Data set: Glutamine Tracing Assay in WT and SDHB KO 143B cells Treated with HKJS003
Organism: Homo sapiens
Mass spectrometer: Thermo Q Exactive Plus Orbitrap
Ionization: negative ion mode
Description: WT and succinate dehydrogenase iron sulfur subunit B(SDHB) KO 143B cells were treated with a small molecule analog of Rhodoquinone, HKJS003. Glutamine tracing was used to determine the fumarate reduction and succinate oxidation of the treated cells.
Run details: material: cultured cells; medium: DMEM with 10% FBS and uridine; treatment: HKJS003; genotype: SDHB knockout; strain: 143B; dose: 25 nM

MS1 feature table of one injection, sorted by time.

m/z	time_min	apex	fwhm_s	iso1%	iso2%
84.008	0.18	2.6e5	9	-	-
136.050	0.18	1.9e5	6	-	-
129.091	0.21	3.5e5	9	-	-
76.969	0.33	4.0e5	31	-	-
75.007	0.35	4.2e5	7	-	-
84.027	0.40	5.9e4	31	-	-
89.013	0.43	7.6e4	9	-	-
174.078	0.43	5.7e4	9	-	-
146.054	0.43	5.6e4	16	-	-
239.105	0.43	5.3e4	9	-	-
185.111	0.50	5.3e4	107	-	-
105.045	0.55	3.2e5	29	-	-
136.051	0.55	2.6e5	6	-	-
93.008	0.55	1.6e5	7	-	-
116.024	0.55	1.1e5	6	-	-
117.019	0.55	1.1e5	4	-	-
158.046	0.55	1.1e5	6	-	-
94.003	0.55	1.0e5	6	-	-
184.062	0.55	8.6e4	7	-	-
228.089	0.55	8.4e4	4	-	-
214.073	0.55	8.4e4	6	-	-
201.077	0.55	7.3e4	20	-	-
89.013	0.55	7.2e4	4	-	-
135.067	0.55	6.8e4	20	-	-
196.062	0.55	6.5e4	18	-	-
156.056	0.55	6.5e4	19	-	-
159.030	0.55	6.4e4	13	-	-
147.030	0.55	6.1e4	4	-	-
162.030	0.55	5.8e4	6	-	-
176.046	0.55	5.8e4	7	-	-
200.057	0.55	5.6e4	4	-	-
199.073	0.55	5.6e4	4	-	-
174.067	0.55	5.5e4	15	-	-
230.105	0.55	5.1e4	14	-	-
255.101	0.55	4.8e4	3	-	-
129.091	0.57	3.4e5	19	-	-
76.003	0.57	7.1e4	6	-	-
142.040	0.57	6.0e4	18	-	-
188.094	0.57	5.0e4	7	-	-
129.091	0.74	3.6e5	10	-	-
107.037	0.74	5.2e4	16	-	-
135.067	0.74	5.1e4	7	-	-
120.019	0.74	5.0e4	7	-	-
143.915	0.84	6.7e4	6	-	-
136.051	1.01	2.8e5	9	-	-
76.003	1.01	1.8e5	10	-	-
76.987	1.01	8.8e4	19	-	-
115.014	1.01	7.3e4	10	-	-
178.061	1.01	5.3e4	26	-	-
121.028	1.04	2.7e5	18	-	-
136.051	1.08	4.1e5	10	-	-
122.035	1.08	3.7e5	25	-	-
147.067	1.08	2.8e5	31	-	-
93.008	1.08	2.7e5	10	-	-
198.078	1.08	2.4e5	25	-	-
146.035	1.08	1.8e5	25	-	-
116.024	1.08	1.6e5	20	-	-
149.046	1.08	1.6e5	25	-	-
210.078	1.08	1.6e5	13	-	-
202.073	1.08	1.6e5	23	-	-
158.046	1.08	1.6e5	6	-	-
184.062	1.08	1.5e5	15	-	-
161.046	1.08	1.5e5	25	-	-
108.038	1.08	1.3e5	23	-	-
190.073	1.08	1.3e5	23	-	-
120.019	1.08	1.2e5	10	-	-
212.094	1.08	1.2e5	16	-	-
225.089	1.08	1.2e5	3	-	-
201.078	1.08	1.1e5	20	-	-
214.073	1.08	1.1e5	20	-	-
152.046	1.08	1.1e5	22	-	-
200.094	1.08	1.1e5	25	-	-
117.019	1.08	1.0e5	6	-	-
159.030	1.08	1.0e5	6	-	-
191.057	1.08	9.9e4	22	-	-
174.067	1.08	9.7e4	9	-	-
89.013	1.08	9.6e4	20	-	-
174.078	1.08	9.3e4	12	-	-
228.089	1.08	9.1e4	3	-	-
162.078	1.08	9.0e4	13	-	-
203.093	1.08	8.8e4	28	-	-
196.062	1.08	8.7e4	34	-	-
164.082	1.08	8.4e4	25	-	-
200.057	1.08	8.0e4	10	-	-
237.089	1.08	7.6e4	3	-	-
142.040	1.08	7.6e4	15	-	-
169.051	1.08	6.7e4	13	-	-
158.071	1.08	6.5e4	32	-	-
205.073	1.08	6.4e4	10	-	-
158.035	1.08	6.2e4	25	-	-
110.043	1.08	6.0e4	23	-	-
176.082	1.08	6.0e4	20	-	-
188.093	1.08	5.9e4	18	-	-
243.100	1.08	5.7e4	4	-	-
241.084	1.08	5.6e4	3	-	-
223.074	1.08	5.4e4	4	-	-
239.105	1.08	5.2e4	4	-	-
193.073	1.08	5.0e4	6	-	-
76.969	1.11	3.8e5	42	-	-
129.091	1.16	3.8e5	25	-	-
121.028	1.16	2.8e5	25	-	-
122.966	1.23	4.9e4	78	-	-
99.019	1.25	2.8e5	22	-	-
108.019	1.25	1.8e5	22	-	-
138.066	1.25	1.5e5	22	-	-
94.003	1.25	1.4e5	6	-	-
138.030	1.25	1.0e5	10	-	-
146.054	1.25	7.5e4	25	-	-
135.030	1.25	7.4e4	12	-	-
104.024	1.25	6.8e4	13	-	-
188.057	1.25	6.6e4	23	-	-
160.062	1.25	6.2e4	10	-	-
117.019	1.28	6.7e4	7	-	-
115.039	1.38	2.9e5	13	-	-
129.091	1.43	3.4e5	6	-	-
103.998	1.43	5.1e4	63	-	-
245.895	1.45	5.8e4	66	-	-
228.932	1.47	4.9e4	90	-	-
121.028	1.55	2.6e5	6	-	-
243.899	1.60	1.4e5	82	-	-
244.897	1.67	7.7e4	73	-	-
209.949	1.67	6.9e4	75	-	-
142.040	1.67	5.4e4	20	-	-
115.075	1.69	3.6e5	12	-	-
174.067	1.69	7.4e4	19	-	-
117.019	1.69	7.3e4	9	-	-
126.055	1.77	5.3e4	79	-	-
76.003	1.82	1.5e5	13	-	-
76.987	1.82	5.9e4	16	-	-
169.051	1.82	5.7e4	15	-	-
116.034	1.82	5.6e4	23	-	-
205.073	1.82	5.1e4	16	-	-
117.019	1.84	9.5e4	7	-	-
138.030	1.84	9.4e4	26	-	-
190.073	1.84	9.3e4	16	-	-
150.030	1.84	8.8e4	19	-	-
120.019	1.84	8.4e4	19	-	-
191.057	1.84	8.2e4	17	-	-
151.050	1.84	7.6e4	31	-	-
156.056	1.84	7.2e4	7	-	-
132.019	1.84	7.1e4	20	-	-
166.061	1.84	6.9e4	19	-	-
100.998	1.84	6.6e4	9	-	-
104.024	1.84	5.9e4	12	-	-
155.035	1.84	5.7e4	7	-	-
159.030	1.84	5.6e4	16	-	-
115.014	1.84	5.6e4	15	-	-
147.030	1.84	5.6e4	7	-	-
176.082	1.84	5.5e4	4	-	-
188.093	1.84	5.2e4	19	-	-
158.046	1.86	9.1e4	18	-	-
325.167	1.86	8.0e4	13	43	-
162.078	1.86	6.7e4	10	-	-
791.489	1.86	6.4e4	7	-	-
176.046	1.86	5.4e4	7	-	-
745.504	1.89	2.4e5	9	-	-
793.504	1.89	1.7e5	9	53	-
273.128	1.89	1.5e5	9	-	-
719.488	1.89	1.5e5	7	-	-
865.504	1.89	1.4e5	7	50	29
771.519	1.89	1.4e5	9	60	-
276.111	1.89	1.3e5	10	25	-
707.525	1.89	1.1e5	7	-	-
795.518	1.89	8.5e4	7	-	-
797.534	1.89	6.4e4	6	-	-
465.305	1.89	2.5e5	7	30	-
489.278	1.89	2.1e5	9	31	6
786.531	1.91	3.2e5	9	45	-
835.535	1.91	1.8e5	9	-	-
834.529	1.91	1.7e5	7	-	-
857.520	1.91	1.2e5	9	-	-
325.168	1.91	6.7e4	10	-	-
486.342	1.91	6.2e4	10	34	-
769.503	1.91	5.9e4	6	-	-
365.343	1.92	1.5e5	7	28	-
392.761	1.92	8.9e4	9	-	-
379.753	1.92	7.9e4	7	-	-
425.259	1.92	5.6e4	9	26	-
748.526	1.94	3.9e5	12	47	-
760.515	1.94	3.5e5	7	42	37
861.551	1.94	3.5e5	9	44	-
353.201	1.94	3.3e5	8	-	-
788.549	1.94	3.1e5	9	42	-
746.513	1.94	2.8e5	13	-	-
388.253	1.94	2.6e5	7	-	-
766.539	1.94	2.3e5	9	52	-
863.564	1.94	1.7e5	9	-	-
836.544	1.94	1.7e5	9	56	-
337.206	1.94	1.4e5	7	-	-
393.769	1.94	1.4e5	6	42	-
833.519	1.94	1.3e5	7	-	-
279.164	1.94	1.2e5	6	-	-
859.534	1.94	1.2e5	6	-	-
441.253	1.94	1.1e5	10	28	-
381.232	1.94	1.1e5	7	21	-
758.499	1.94	9.6e4	6	-	-
721.504	1.94	9.5e4	7	-	-
299.159	1.94	6.6e4	10	-	-
311.154	1.94	6.1e4	8	-	-
812.547	1.94	5.7e4	6	-	-
